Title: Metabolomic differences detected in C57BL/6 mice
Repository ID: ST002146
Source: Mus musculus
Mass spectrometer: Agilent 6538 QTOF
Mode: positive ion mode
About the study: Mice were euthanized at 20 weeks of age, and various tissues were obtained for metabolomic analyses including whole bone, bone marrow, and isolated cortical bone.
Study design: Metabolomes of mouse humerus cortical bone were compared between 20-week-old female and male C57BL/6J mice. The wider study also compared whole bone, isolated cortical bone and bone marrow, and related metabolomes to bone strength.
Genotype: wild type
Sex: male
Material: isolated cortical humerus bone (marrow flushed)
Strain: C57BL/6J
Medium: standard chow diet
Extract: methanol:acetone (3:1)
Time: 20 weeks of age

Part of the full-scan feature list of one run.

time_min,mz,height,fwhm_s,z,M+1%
0.16,219.054,1.2e3,39,-,-
0.18,148.110,7.9e3,40,1,13
0.18,132.984,7.8e3,39,-,-
0.18,125.087,5.6e3,35,-,-
0.18,121.086,5.0e3,40,-,-
0.18,118.120,3.7e3,42,-,-
0.18,702.850,2.3e3,15,-,-
0.18,437.183,2.0e3,8,1,34
0.18,770.841,1.8e3,31,-,-
0.18,227.158,1.7e3,32,-,-
0.18,252.965,1.7e3,7,-,-
0.18,171.182,1.6e3,33,-,-
0.18,273.160,1.2e3,12,-,-
0.18,340.034,1.2e3,9,-,-
0.21,138.101,7.1e3,40,-,-
0.21,430.908,5.9e3,36,-,-
0.21,298.965,3.7e3,38,-,-
0.21,255.054,3.7e3,39,-,-
0.21,188.026,3.3e3,39,-,-
0.21,268.958,2.4e3,34,-,-
0.21,274.058,2.3e3,41,-,-
0.21,289.119,1.9e3,13,-,-
0.21,109.081,1.6e3,26,-,-
0.21,254.244,1.5e3,20,-,-
0.21,311.002,1.4e3,30,-,-
0.21,174.010,1.3e3,40,-,-
0.21,320.949,1.2e3,39,-,-
0.23,176.062,7.2e3,39,-,-
0.23,498.891,3.6e3,35,-,-
0.23,167.152,3.5e3,41,-,-
0.23,113.105,1.8e3,40,-,-
0.23,215.119,1.6e3,23,-,-
0.23,296.091,1.4e3,11,-,-
0.23,200.950,1.3e3,14,-,-
0.25,137.110,7.8e3,41,-,-
0.25,135.102,2.9e3,41,-,-
0.25,256.957,2.6e3,28,-,-
0.25,161.013,2.5e3,39,-,-
0.25,216.918,1.9e3,16,-,-
0.25,369.258,1.8e3,14,-,-
0.25,245.095,1.7e3,40,-,-
0.25,284.326,1.6e3,14,-,-
0.25,297.164,1.3e3,34,-,-
0.25,338.958,1.3e3,18,-,-
0.27,162.123,8.8e3,42,-,-
0.27,212.140,7.3e3,43,1,20
0.27,226.152,6.0e3,42,-,-
0.27,634.865,3.4e3,32,-,-
0.27,566.880,3.2e3,36,-,-
0.27,101.114,3.0e3,33,-,-
0.27,323.039,2.2e3,12,-,-
0.27,296.289,1.8e3,14,-,-
0.27,651.855,1.1e3,28,-,-
0.30,111.088,4.2e3,40,-,-
0.30,139.121,3.9e3,40,-,-
0.30,319.145,3.4e3,40,-,-
0.30,131.959,3.2e3,41,-,-
0.30,291.110,2.4e3,13,-,-
0.30,104.104,2.1e3,18,-,-
0.30,267.090,1.3e3,10,-,-
0.30,379.907,1.3e3,23,-,-
0.30,259.108,1.2e3,27,-,-
0.32,138.097,7.0e3,25,-,-
0.32,134.093,5.8e3,29,-,-
0.32,217.103,4.9e3,17,1,16
0.32,231.058,3.3e3,11,-,-
0.32,260.044,1.4e3,37,-,-
0.32,366.950,1.4e3,19,-,-
0.32,277.095,1.3e3,22,-,-
0.32,515.882,1.3e3,31,-,-
0.32,355.279,1.1e3,25,-,-
0.32,152.115,1.1e3,38,-,-
0.34,128.140,2.6e3,19,-,-
0.34,288.150,2.4e3,39,-,-
0.34,213.007,2.3e3,19,-,-
0.34,349.176,2.1e3,33,-,-
0.34,215.139,1.9e3,15,-,-
0.34,282.271,1.5e3,26,-,-
0.34,227.950,1.3e3,23,-,-
0.36,108.077,8.6e3,40,-,-
0.36,362.924,6.0e3,36,-,-
0.36,231.053,3.8e3,40,-,-
0.36,164.139,3.1e3,25,-,-
0.36,107.070,2.5e3,40,-,-
0.36,198.993,1.5e3,39,-,-
0.36,389.243,1.5e3,40,-,-
0.36,163.125,1.2e3,29,-,-
0.39,312.033,2.3e3,37,-,-
0.39,838.824,1.9e3,28,-,-
0.39,189.010,1.7e3,34,-,-
0.39,499.046,1.1e3,18,-,-
0.39,423.125,1.1e3,23,-,-
0.41,298.022,2.3e3,36,-,-
0.41,203.061,1.8e3,39,-,-
0.41,165.009,1.3e3,39,-,-
0.43,295.087,7.1e3,39,-,-
0.43,243.936,2.8e3,28,-,-
0.43,233.072,2.2e3,41,-,-
0.43,198.121,1.9e3,20,-,-
0.46,130.155,3.8e3,40,-,-
0.46,104.954,2.6e3,18,-,-
0.46,252.965,1.4e3,20,-,-
0.46,120.078,1.2e3,41,-,-
0.46,391.029,1.1e3,25,-,-
0.48,144.977,3.9e3,40,-,-
0.48,106.062,2.2e3,43,-,-
0.48,702.859,2.0e3,11,-,-
0.48,289.119,1.9e3,22,-,-
0.48,369.252,1.3e3,8,-,-
0.48,172.029,1.3e3,40,-,-
0.50,305.154,4.2e3,40,-,-
0.50,160.031,3.0e3,40,-,-
0.50,431.060,2.1e3,37,-,-
0.50,146.978,2.1e3,40,-,-
0.50,147.087,1.4e3,26,-,-
0.50,332.325,1.2e3,36,-,-
0.50,118.968,1.2e3,29,-,-
0.52,270.975,4.9e3,39,-,-
0.52,107.965,3.8e3,38,-,-
0.52,355.272,1.4e3,15,-,-
0.52,297.158,1.2e3,27,-,-
0.55,214.136,8.8e3,40,-,-
0.55,315.187,2.1e3,39,-,-
0.55,331.204,1.5e3,37,-,-
0.57,162.992,8.9e3,39,-,-
0.57,362.917,4.4e3,10,-,-
0.57,291.116,2.9e3,40,-,-
0.57,191.024,1.9e3,37,-,-
0.57,262.129,1.4e3,41,-,-
0.57,200.945,1.3e3,16,-,-
0.57,177.010,1.2e3,39,-,-
0.59,166.128,1.3e3,25,-,-
0.61,369.258,1.2e3,5,-,-
0.61,158.013,1.1e3,11,-,-
0.64,184.977,7.5e3,39,-,-
0.66,217.097,6.6e3,39,-,-
0.66,104.104,1.8e3,14,-,-
0.66,114.062,1.3e3,8,-,-
0.66,269.985,1.3e3,11,-,-
0.68,355.141,2.1e3,37,-,-
0.68,158.026,1.7e3,23,-,-
0.68,149.110,1.5e3,8,-,-
0.68,337.097,1.5e3,23,-,-
0.68,338.958,1.3e3,10,-,-
0.71,175.030,4.6e3,39,-,-
0.71,190.039,2.0e3,40,-,-
0.71,240.171,1.3e3,12,-,-
0.73,204.058,2.7e3,40,-,-
0.73,340.028,1.5e3,22,-,-
0.73,213.139,1.4e3,14,-,-
0.73,369.252,1.3e3,7,-,-
0.75,261.128,7.7e3,41,-,-
0.77,198.125,2.4e3,27,-,-
0.77,174.143,1.4e3,42,-,-
0.80,192.155,2.4e3,27,-,-
0.82,708.504,7.6e3,7,-,-
0.82,439.127,4.0e3,5,-,-
0.82,441.126,3.4e3,10,-,-
0.82,497.409,1.6e3,5,-,-
0.84,666.364,6.1e3,7,-,-
0.84,576.326,6.0e3,5,1,46
0.84,686.434,3.8e3,5,-,-
0.84,644.285,3.4e3,5,-,-
0.86,553.251,6.4e3,7,1,45
0.86,710.384,5.6e3,5,1,54
0.89,442.252,6.8e3,4,-,-
0.89,333.201,6.4e3,7,-,-
0.89,433.251,5.1e3,5,1,39
0.89,341.203,4.7e3,5,-,-
0.89,303.225,1.8e3,5,-,-
0.89,671.473,1.7e3,7,-,-
0.89,263.121,1.6e3,8,-,-
0.89,675.417,1.3e3,8,-,-
0.91,332.325,5.3e3,5,-,-
0.91,326.373,3.8e3,5,-,-
1.00,389.243,9.2e3,7,-,-
1.00,132.075,8.8e3,5,-,-
1.00,484.379,8.8e3,5,-,-
1.00,295.111,8.4e3,5,-,-
1.00,629.496,8.3e3,5,-,-
1.00,509.284,8.3e3,10,-,-
1.00,398.318,7.8e3,5,-,-
1.00,212.140,7.6e3,4,-,-
1.00,226.152,7.6e3,5,-,-
1.00,277.210,7.4e3,5,-,-
1.00,314.237,7.1e3,12,-,-
1.00,105.068,7.0e3,5,-,-
1.00,282.277,6.8e3,5,-,-
1.00,258.275,6.7e3,5,-,-
1.00,846.433,6.7e3,4,-,-
1.00,847.428,6.0e3,4,-,-
1.00,179.140,5.5e3,8,-,-
1.00,117.068,4.4e3,7,-,-
1.00,431.197,3.6e3,8,-,-
1.02,702.527,9.0e3,11,-,-
1.02,690.504,8.8e3,10,-,-
1.02,634.217,7.9e3,10,-,-
1.02,699.406,7.8e3,8,-,-
1.02,164.139,7.8e3,5,-,-
1.02,813.405,7.8e3,11,-,-
